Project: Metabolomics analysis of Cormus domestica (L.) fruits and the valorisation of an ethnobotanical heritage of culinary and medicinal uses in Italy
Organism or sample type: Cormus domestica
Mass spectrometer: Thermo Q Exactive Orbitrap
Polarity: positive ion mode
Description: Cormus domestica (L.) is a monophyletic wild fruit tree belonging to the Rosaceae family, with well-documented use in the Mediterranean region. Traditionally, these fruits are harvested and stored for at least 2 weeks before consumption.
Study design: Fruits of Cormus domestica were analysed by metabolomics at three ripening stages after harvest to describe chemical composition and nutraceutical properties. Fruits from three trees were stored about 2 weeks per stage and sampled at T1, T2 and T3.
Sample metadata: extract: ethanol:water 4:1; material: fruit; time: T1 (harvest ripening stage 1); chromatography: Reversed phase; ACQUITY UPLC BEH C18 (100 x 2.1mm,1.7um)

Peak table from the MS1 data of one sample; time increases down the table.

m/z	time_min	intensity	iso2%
436.2173	5.93	1.3e6	-
299.1471	5.93	1.6e6	-
262.2011	5.93	1.2e6	-
239.1250	5.94	7.9e6	-
289.1643	5.94	3.9e6	-
473.1989	5.94	3.1e6	-
441.1727	5.94	2.3e6	-
332.2581	5.94	1.7e6	-
461.8562	5.94	1.6e6	-
472.8473	5.94	1.2e6	-
627.2406	5.94	1.0e6	-
321.1306	5.95	3.7e6	-
173.9847	5.95	2.2e6	-
307.1512	5.95	1.2e6	-
107.0854	5.95	4.7e6	-
151.1115	5.95	4.0e6	-
191.1038	5.95	1.1e6	-
329.1567	5.96	8.8e6	-
183.0779	5.96	1.5e6	-
331.1723	5.96	7.2e6	-
297.1306	5.96	1.5e6	-
111.1167	5.97	1.8e6	-
161.0958	5.97	1.4e6	-
129.1271	5.97	2.0e6	-
115.0388	5.97	1.2e6	-
261.1094	5.97	1.2e6	-
463.2143	5.98	5.8e6	-
281.1720	5.98	2.4e6	-
309.1669	5.98	2.2e6	-
441.2324	5.98	1.1e6	-
133.1010	5.98	1.0e6	-
172.2057	5.98	5.5e6	-
173.9847	5.99	2.4e6	-
362.1907	6.00	1.3e6	-
359.7130	6.00	1.3e6	-
253.1406	6.00	3.3e6	-
193.1309	6.01	1.1e6	-
279.1200	6.01	1.1e6	-
171.1489	6.01	3.8e6	-
353.1566	6.01	2.8e6	-
323.1462	6.02	4.0e6	-
479.1179	6.03	5.9e6	5
242.2839	6.03	3.3e6	-
481.1675	6.03	1.1e6	-
441.1727	6.04	2.1e6	-
317.0651	6.04	1.9e6	-
436.2173	6.04	1.3e6	-
431.1671	6.04	1.2e6	-
625.1758	6.04	4.8e6	8
267.1200	6.04	1.7e6	-
647.1576	6.05	5.0e6	9
340.2592	6.05	4.1e6	-
351.2501	6.05	1.8e6	-
143.0336	6.06	1.3e6	-
429.1727	6.06	1.6e6	-
353.1931	6.06	1.6e6	-
416.7973	6.07	9.7e6	-
227.1275	6.07	3.1e6	-
427.7883	6.07	1.6e6	-
355.1724	6.07	1.4e6	-
211.1328	6.07	1.3e6	-
348.2566	6.07	1.0e6	-
233.1145	6.07	1.0e6	-
311.1462	6.08	4.1e6	-
153.1271	6.08	2.5e6	-
343.1725	6.08	1.2e6	-
129.1272	6.08	1.0e7	-
326.2170	6.08	5.4e6	-
309.1905	6.08	5.1e6	-
147.1377	6.08	4.4e6	-
393.1426	6.08	3.2e6	-
347.1463	6.08	1.7e6	-
639.3557	6.08	1.4e6	-
417.1093	6.08	1.1e6	-
361.1640	6.08	9.9e5	-
181.1220	6.09	9.2e6	-
260.1854	6.09	7.4e6	-
281.1720	6.09	2.5e6	-
482.2590	6.09	1.2e6	-
333.2055	6.09	1.0e6	-
329.1568	6.10	6.5e6	14
487.2144	6.10	5.6e6	-
177.0883	6.10	4.8e6	-
121.1010	6.10	1.8e6	-
553.2613	6.10	1.6e6	-
487.1934	6.11	5.1e6	-
115.0752	6.11	4.3e6	-
97.0646	6.11	2.9e6	-
137.0959	6.11	2.4e6	-
115.0387	6.11	1.8e6	-
403.1934	6.11	1.3e6	-
727.3716	6.11	1.2e6	-
179.1066	6.11	1.0e6	-
465.2111	6.11	1.0e6	-
295.1022	6.11	1.3e6	-
481.1587	6.12	2.2e6	-
381.1879	6.12	2.1e6	-
399.1985	6.12	3.0e6	-
195.1377	6.13	4.3e6	-
258.2062	6.13	3.0e6	-
